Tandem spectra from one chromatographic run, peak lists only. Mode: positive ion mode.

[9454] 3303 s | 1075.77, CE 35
{"moz": [1058.598,1054.883,1053.632,1017.990,947.558,847.652,786.412,653.839,633.303,623.541],
 "y": [56,51,100,13,24,25,88,33,71,33]}

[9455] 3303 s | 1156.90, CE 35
{"moz": [1131.695,1125.826,1117.530,1094.727,1050.743,984.456,947.534,875.826,548.279,475.223,462.239],
 "y": [57,100,8,20,27,5,7,20,21,30,9]}

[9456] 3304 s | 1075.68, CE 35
{"moz": [1036.823,1002.297,900.411,822.130,747.433],
 "y": [100,34,60,30,69]}

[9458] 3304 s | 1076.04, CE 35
{"moz": [1063.409,1058.939,1045.637,1023.566,994.151,926.209,921.601,893.628,857.724,742.290,707.365,633.077],
 "y": [70,16,48,100,21,55,16,63,41,66,60,70]}

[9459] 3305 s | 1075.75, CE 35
{"moz": [882.201,743.619,573.390,495.281],
 "y": [100,20,6,15]}

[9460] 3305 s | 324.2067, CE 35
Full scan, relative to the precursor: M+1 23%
{"moz": [268.157,212.101],
 "y": [100,3]}

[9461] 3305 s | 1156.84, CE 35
{"moz": [1138.070,965.064,907.737,476.030],
 "y": [35,39,100,98]}

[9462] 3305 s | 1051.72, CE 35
{"moz": [1049.760,1034.888,1033.229,1024.558,1021.276,1013.423,1004.698,1003.419,953.641,794.280,696.931],
 "y": [10,100,13,19,80,13,10,78,43,16,18]}

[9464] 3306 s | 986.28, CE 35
{"moz": [971.102,970.203,969.355,967.844,966.213,965.417,964.709,959.534,957.566,955.065,953.266,950.365,944.090,936.825,923.763,921.626,917.969,900.250,883.053,868.202,864.623,826.029,805.498,791.994,754.116,742.529,731.176,729.311,725.464,678.349,665.360,602.590,576.449,572.451,495.254,434.456],
 "y": [21,31,53,23,44,100,14,12,24,51,11,9,8,35,9,11,42,20,22,32,8,11,19,11,9,15,18,14,8,11,12,12,14,8,17,12]}

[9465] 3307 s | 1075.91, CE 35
{"moz": [1061.142,1057.966,1054.815,1052.856,1048.790,1007.264,998.208,981.286,980.012,977.885,944.895,931.873,925.903,924.372,921.959,897.201,860.324,825.732,786.519,754.278,742.469,684.299,653.410,648.405,544.339,480.996],
 "y": [4,16,26,100,8,54,19,14,11,9,31,4,17,17,11,17,65,17,23,3,40,6,32,13,13,17]}

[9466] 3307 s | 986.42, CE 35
{"moz": [976.732,969.311,968.033,966.843,965.641,957.437,944.133,942.868,941.662,940.829,939.193,927.202,918.423,917.802,916.618,900.295,899.484,898.633,883.005,872.592,870.432,826.644,822.659,801.307,792.233,754.909,754.159,748.462,743.687,742.457,731.281,682.506,672.667,661.979,548.425,309.951],
 "y": [9,36,35,12,95,31,12,31,14,11,21,28,12,32,24,37,19,9,26,12,100,12,28,11,10,13,17,11,13,25,13,31,12,14,9,8]}

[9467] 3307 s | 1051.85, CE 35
{"moz": [1031.659,1022.351,1018.295,1010.568,992.202,982.634,981.728,968.590,967.011,871.272,857.588,856.166,774.409,577.260,505.080,487.010],
 "y": [50,21,75,19,49,31,42,59,8,100,11,19,12,11,26,10]}

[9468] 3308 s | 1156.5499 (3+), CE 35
{"moz": [1998.358,1996.395,1995.644,1991.849,1990.292,1987.538,1986.740,1980.098,1977.872,1976.476,1965.755,1963.803,1961.814,1956.145,1945.231,1942.507,1939.526,1936.579,1924.591,1915.952,1908.002,1905.054,1894.161,1892.238,1836.264,1831.152,1819.031,1770.700,1671.790,1401.623,1313.682,1122.413,1118.722,1096.749,932.575,779.293],
 "y": [50,39,33,30,39,21,20,42,100,85,20,78,23,29,54,42,33,19,74,16,19,17,42,19,36,15,56,15,27,16,35,16,40,28,18,14]}

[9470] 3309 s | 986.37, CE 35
{"moz": [969.373,968.076,966.104,961.567,959.745,958.422,956.845,950.858,949.924,928.064,916.506,915.318,913.674,898.192,896.873,895.639,892.442,883.961,882.229,870.280,856.794,848.921,819.938,755.133,744.381,742.713,736.209,719.379,708.223,684.939,653.987,638.992,517.965,478.076,475.734,385.715],
 "y": [100,59,21,21,25,20,6,8,7,6,5,3,20,10,25,6,7,8,12,33,28,3,3,6,10,16,8,5,8,6,13,11,3,4,6,6]}

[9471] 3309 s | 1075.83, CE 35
{"moz": [1057.681,1047.055,1020.897,899.627,885.920,725.436],
 "y": [17,39,46,28,14,100]}

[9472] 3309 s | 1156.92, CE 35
{"moz": [1112.196,1018.252,971.127,845.974,441.072],
 "y": [100,13,93,26,19]}

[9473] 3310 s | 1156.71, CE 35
{"moz": [1094.743,1087.908,1073.944,1042.026,1041.346,1035.541,1008.170,1006.690,988.454,960.094,909.434,898.828,734.229,456.045],
 "y": [57,4,30,30,28,19,100,6,9,4,29,13,13,7]}

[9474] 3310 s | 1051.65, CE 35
{"moz": [1035.048,1033.119,1018.314,1000.998,893.959,447.138,445.425,431.761,423.801,384.938],
 "y": [87,16,100,7,11,5,5,4,4,8]}

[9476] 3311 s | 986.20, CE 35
{"moz": [977.110,970.817,969.558,967.821,965.653,962.435,960.997,959.454,951.178,942.490,937.652,936.509,924.294,909.708,908.688,885.115,883.806,882.100,868.797,865.575,863.542,862.224,856.048,847.522,804.376,792.312,740.407,725.738,724.486,721.149,691.566,679.421,678.057,648.555,633.627,518.506],
 "y": [8,10,90,23,100,78,43,15,8,46,44,50,12,11,18,7,18,28,15,58,8,11,39,7,10,27,7,10,10,10,9,9,7,12,11,19]}

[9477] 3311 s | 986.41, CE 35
{"moz": [974.696,971.223,970.264,968.288,967.336,966.168,965.443,957.688,951.621,947.414,946.499,935.586,934.453,929.589,922.657,917.016,897.046,864.329,861.765,824.636,786.621,754.160,742.594,741.525,725.641,691.210,630.591,577.294,575.287,545.144,512.504,480.139],
 "y": [11,17,36,22,15,34,73,8,12,15,43,33,21,62,16,10,100,36,5,29,17,82,18,17,18,52,16,23,26,32,11,7]}

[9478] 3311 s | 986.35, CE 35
{"moz": [972.043,968.619,967.564,966.363,946.059,943.904,942.803,942.048,934.120,932.386,930.798,906.621,892.265,864.598,809.187,791.812,789.498,754.435,743.545,731.868,725.696,659.636,647.413,610.552,552.054,512.626,511.033],
 "y": [7,10,100,13,6,26,92,39,7,16,46,38,37,23,7,24,9,33,21,5,23,5,24,24,12,11,8]}

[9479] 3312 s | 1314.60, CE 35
{"moz": [1294.649,1288.470,1281.517,1280.398,1279.770,1153.178,1131.263,1094.871,1078.356,962.794,796.549,537.765],
 "y": [52,100,18,4,69,22,28,15,22,13,6,14]}

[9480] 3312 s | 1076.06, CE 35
{"moz": [1059.822,1058.846,1057.288,1056.684,1037.698,1035.177,1033.915,1031.641,991.550,943.629,932.576,898.635,865.506,863.852,863.188,857.671,824.808,786.974,781.699,754.636,725.212,694.343,676.961,674.231,533.289,328.378,313.000],
 "y": [14,11,4,76,18,100,3,3,18,4,9,11,9,16,9,34,16,22,6,30,51,5,20,8,11,6,4]}

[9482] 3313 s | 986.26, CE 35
{"moz": [969.168,967.760,966.529,964.488,963.593,959.439,954.705,944.762,922.646,921.739,914.833,899.723,889.431,882.643,870.263,866.004,863.475,857.614,794.851,792.336,756.180,748.707,744.138,742.948,734.699,686.162,668.668,654.765,653.359,580.106,576.805,539.310,503.666,478.397,461.314,307.858],
 "y": [19,100,61,15,20,54,12,33,14,8,34,17,12,13,93,9,34,27,33,9,10,31,43,22,8,13,16,33,26,60,31,14,21,10,20,12]}

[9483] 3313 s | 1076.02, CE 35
{"moz": [1033.849,1016.259,958.620,942.038,875.417,795.925,787.158,785.403,743.652,725.474,624.678,352.225],
 "y": [100,10,12,11,39,7,21,47,8,34,15,10]}

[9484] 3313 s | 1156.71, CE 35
{"moz": [1128.102,758.513,378.142],
 "y": [100,10,12]}

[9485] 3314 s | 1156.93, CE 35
{"moz": [1121.656,1112.729,1094.748,1076.208,1051.338,1018.191,959.789,884.820,848.570,743.072],
 "y": [9,100,27,28,22,31,28,13,17,47]}

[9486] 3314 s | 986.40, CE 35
{"moz": [975.256,971.339,965.857,962.815,959.224,955.942,950.504,942.472,918.987,900.478,882.328,871.326,865.241,863.913,863.127,859.353,858.202,856.090,839.269,831.968,828.816,818.526,811.958,795.694,786.689,783.170,754.703,744.476,742.702,730.973,668.621,643.247,633.969,599.887,576.589,559.637],
 "y": [10,12,91,100,80,51,65,10,7,14,33,38,34,55,36,18,49,15,12,25,7,27,27,29,7,15,18,13,46,14,10,46,13,7,8,23]}

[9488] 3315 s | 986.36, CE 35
{"moz": [970.882,968.973,967.791,965.990,965.082,963.330,958.584,957.630,956.762,952.843,942.575,937.141,919.585,916.007,914.030,900.381,899.733,891.863,890.916,871.602,863.610,848.844,844.634,843.467,827.820,825.522,792.634,787.077,744.866,742.426,684.005,673.083,652.436,632.965,567.497,511.233],
 "y": [77,66,17,100,49,16,58,41,35,18,11,17,15,20,36,23,11,26,12,14,12,26,16,13,12,24,33,12,18,17,13,17,10,12,20,16]}

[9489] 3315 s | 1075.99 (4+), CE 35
{"moz": [1999.365,1998.232,1997.053,1996.024,1994.961,1991.256,1989.702,1983.416,1979.251,1976.294,1974.083,1973.155,1972.511,1967.617,1961.199,1958.910,1957.963,1951.847,1943.081,1936.764,1930.274,1905.657,1854.124,1841.973,1755.254,1494.199,1280.993,1272.830,1269.336,1257.588,1214.352,1181.700,1158.175,1111.229,1108.938,1009.552],
 "y": [33,23,59,29,77,68,27,12,74,34,64,11,19,18,21,16,12,11,61,80,40,100,20,23,14,10,18,11,14,13,12,24,10,13,25,12]}

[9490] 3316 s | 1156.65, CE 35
{"moz": [1137.805,1094.814,1082.970,1055.364,864.500,738.681,722.694,714.234],
 "y": [43,12,100,38,70,36,43,30]}

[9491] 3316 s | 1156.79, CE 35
{"moz": [1122.870,731.431,638.452],
 "y": [100,73,45]}

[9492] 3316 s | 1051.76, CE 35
{"moz": [846.327,697.350],
 "y": [100,50]}

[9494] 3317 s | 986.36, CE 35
{"moz": [969.780,967.596,966.074,951.058,945.699,944.904,943.816,929.472,900.038,895.442,861.853,851.871,788.902,737.744,699.601,669.842,647.687,624.518,604.153],
 "y": [100,10,13,57,55,27,25,54,17,9,12,58,9,4,5,11,74,4,16]}

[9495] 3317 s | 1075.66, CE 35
{"moz": [978.926,944.427,942.878,792.195,295.187],
 "y": [72,48,29,100,57]}

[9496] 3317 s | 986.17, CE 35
{"moz": [975.430,970.415,968.264,963.437,961.103,959.114,957.454,954.401,944.888,939.652,916.650,911.826,903.920,901.490,893.991,881.820,867.810,865.618,864.552,857.856,854.482,849.098,843.224,794.197,774.010,754.811,742.984,725.916,712.513,685.859,672.224,654.033,622.629,574.437,512.546,291.944],
 "y": [4,35,15,10,6,14,32,100,8,3,58,7,28,6,15,30,52,12,14,20,5,36,6,6,7,17,6,13,7,4,7,4,3,7,10,8]}

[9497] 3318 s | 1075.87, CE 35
{"moz": [1060.234,1055.366,1036.397,1035.734,1011.722,965.756,928.507,909.268,825.583,754.437,691.561,682.351,324.280],
 "y": [32,66,33,65,52,100,9,13,27,16,33,57,22]}

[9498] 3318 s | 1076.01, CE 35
{"moz": [1071.557,1060.026,1051.408,1046.808,1040.614,1035.380,1034.542,1031.716,1006.847,930.209,928.669,899.649,898.717,893.236,863.298,820.488,791.913,788.585,743.513,742.796,720.227,718.550,682.448,625.327,577.054,547.892],
 "y": [15,31,100,24,11,11,80,31,37,52,10,23,14,19,28,72,16,16,25,19,77,6,25,24,35,27]}

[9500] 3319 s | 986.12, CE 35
{"moz": [964.725,963.282,957.422,956.403,949.718,937.769,838.544],
 "y": [17,100,23,55,5,65,89]}

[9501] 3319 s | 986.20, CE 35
{"moz": [974.914,972.797,970.301,969.492,967.918,966.687,955.458,942.506,939.732,928.648,921.175,916.315,914.798,909.624,900.760,892.499,889.885,882.583,872.652,870.161,843.905,813.787,810.744,795.486,791.885,788.533,785.922,756.682,744.609,743.166,725.975,710.022,624.532,411.299],
 "y": [22,7,7,58,9,100,6,5,30,26,6,6,13,24,37,15,6,31,9,79,7,10,6,10,22,3,31,56,13,28,16,3,15,6]}

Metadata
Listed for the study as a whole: food metagenome, blank sample
Instrument: LTQ-FT (Thermo Fisher Scientific)
Run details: food: Liquid milk; organism: food metagenome
Data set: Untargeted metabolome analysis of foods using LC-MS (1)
